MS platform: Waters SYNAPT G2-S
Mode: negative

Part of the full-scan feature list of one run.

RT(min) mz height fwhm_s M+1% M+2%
13.70 308.861 3.0e2 24 - -
13.70 215.867 2.4e2 20 - -
13.70 556.747 2.1e2 48 - -
13.70 611.764 1.6e2 28 - -
13.70 397.816 1.5e2 48 - -
13.76 424.811 1.8e3 36 - -
13.76 207.930 1.8e3 60 - -
13.76 135.902 9.9e2 23 - -
13.76 167.917 9.8e2 51 - -
13.76 323.851 7.9e2 33 - -
13.76 117.935 7.6e2 39 - -
13.76 233.929 6.4e2 44 - -
13.76 618.775 6.0e2 20 - -
13.76 146.931 4.7e2 24 - -
13.76 624.792 4.1e2 39 - -
13.76 250.839 3.7e2 36 - -
13.76 375.838 3.7e2 36 - -
13.76 574.748 3.5e2 60 - -
13.76 498.774 3.1e2 20 - -
13.76 634.748 2.8e2 31 - -
13.76 673.734 2.3e2 23 - -
13.76 369.857 1.7e2 39 - -
13.76 199.941 1.6e2 51 - -
13.82 262.856 1.9e3 28 - -
13.82 488.820 1.2e3 28 - -
13.82 149.907 1.1e3 48 - -
13.82 143.935 9.9e2 31 - -
13.82 492.797 9.6e2 39 24 -
13.82 371.896 9.4e2 64 - -
13.82 218.867 8.7e2 28 - -
13.82 163.941 7.7e2 56 - -
13.82 350.853 6.5e2 36 - -
13.82 294.827 6.1e2 44 - -
13.82 395.778 5.9e2 20 - -
13.82 605.745 4.7e2 31 - -
13.82 428.789 4.5e2 33 - -
13.82 205.934 4.3e2 20 - -
13.82 346.837 4.2e2 36 - -
13.82 463.762 4.1e2 39 - -
13.82 354.832 4.0e2 15 - -
13.82 422.816 3.8e2 24 - -
13.82 531.745 3.8e2 31 - -
13.82 193.916 3.7e2 51 - -
13.82 162.932 3.2e2 28 - -
13.82 595.690 3.0e2 36 - -
13.82 496.772 2.5e2 43 - -
13.82 416.841 2.5e2 28 - -
13.82 260.859 2.3e2 24 - -
13.82 396.883 2.1e2 33 - -
13.82 340.861 1.8e2 39 - -
13.82 469.769 1.8e2 44 - -
13.90 365.881 1.1e3 48 - -
13.90 161.925 7.8e2 44 - -
13.90 271.872 7.7e2 64 - -
13.90 278.850 7.3e2 28 - -
13.90 556.805 5.5e2 36 - -
13.90 495.731 5.0e2 23 - -
13.90 576.753 4.1e2 36 - -
13.90 508.762 3.6e2 20 - -
13.90 537.760 3.5e2 23 - -
13.90 398.858 3.2e2 39 - -
13.90 563.716 2.9e2 28 - -
13.90 379.816 2.4e2 39 - -
13.90 321.856 2.3e2 39 - -
13.90 421.806 2.1e2 43 - -
13.90 650.749 1.9e2 20 - -
13.90 511.845 1.6e2 28 - -
13.95 240.901 1.1e3 39 - -
13.95 375.872 8.3e2 52 - -
13.95 211.907 7.0e2 64 - -
13.95 290.882 4.5e2 48 - -
13.95 388.796 3.8e2 28 - -
13.95 285.906 3.3e2 28 - -
13.95 197.911 2.6e2 24 - -
13.95 490.802 2.0e2 36 - -
13.95 340.831 2.0e2 60 - -
13.95 147.935 2.0e2 36 - -
13.95 318.875 1.9e2 23 - -
13.95 131.898 1.9e2 23 - -
13.95 134.988 1.6e2 39 - -
13.95 667.716 1.6e2 20 - -
13.95 564.762 1.5e2 31 - -
13.95 546.745 1.4e2 24 - -
13.95 289.934 1.4e2 28 - -
13.95 507.767 1.2e2 24 - -
13.95 438.777 1.2e2 72 - -
14.03 433.867 3.6e2 31 - -
14.03 456.780 3.3e2 31 - -
14.03 377.853 3.3e2 31 - -
14.03 560.785 3.0e2 35 - -
14.03 205.931 2.6e2 28 - -
14.03 529.784 2.1e2 23 - -
14.03 309.852 1.9e2 28 - -
14.09 307.887 4.5e2 56 - -
14.09 335.886 3.4e2 59 - -
14.09 527.808 2.9e2 48 - -
14.09 501.852 1.7e2 43 - -
14.17 309.869 2.5e2 33 - -
14.17 459.815 2.1e2 31 - -
14.17 395.858 1.6e2 56 - -
